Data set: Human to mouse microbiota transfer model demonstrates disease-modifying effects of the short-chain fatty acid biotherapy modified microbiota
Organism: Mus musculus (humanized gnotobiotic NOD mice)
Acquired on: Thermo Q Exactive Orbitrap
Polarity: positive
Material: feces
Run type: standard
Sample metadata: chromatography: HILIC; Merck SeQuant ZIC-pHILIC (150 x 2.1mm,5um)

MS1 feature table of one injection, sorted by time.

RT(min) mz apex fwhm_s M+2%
11.07 167.082 1.2e5 9 -
11.08 182.191 1.7e5 64 -
11.08 253.924 1.1e5 12 -
11.08 147.113 1.1e5 20 -
11.10 453.278 1.5e5 13 -
11.10 118.065 1.1e5 26 -
11.10 129.066 9.6e4 7 -
11.12 212.123 3.4e5 21 -
11.12 340.315 1.7e5 16 -
11.12 119.090 1.7e5 16 -
11.12 185.202 1.2e5 15 -
11.12 174.113 1.1e5 24 -
11.12 621.857 9.4e4 11 -
11.13 261.122 1.3e5 18 -
11.13 183.066 1.3e5 28 -
11.13 542.856 1.2e5 15 -
11.13 674.839 1.1e5 26 -
11.13 862.811 1.1e5 6 -
11.13 732.800 9.8e4 5 -
11.15 356.857 1.1e5 11 -
11.15 816.783 1.1e5 7 -
11.15 350.268 1.0e5 18 -
11.16 508.847 1.5e5 21 -
11.16 114.055 1.4e5 53 -
11.16 170.141 9.4e4 6 -
11.18 212.129 4.3e5 15 -
11.18 212.112 4.0e5 13 -
11.18 156.066 1.6e5 67 -
11.18 137.080 1.1e5 29 -
11.20 140.054 1.9e5 12 -
11.20 968.776 1.4e5 18 -
11.20 157.098 1.2e5 35 -
11.20 592.832 1.0e5 19 -
11.21 100.112 2.3e5 10 -
11.23 526.884 5.0e5 285 -
11.23 358.894 1.5e5 51 -
11.23 480.822 1.1e5 33 -
11.23 279.134 1.1e5 7 -
11.23 277.732 1.1e5 10 -
11.23 608.796 9.8e4 8 -
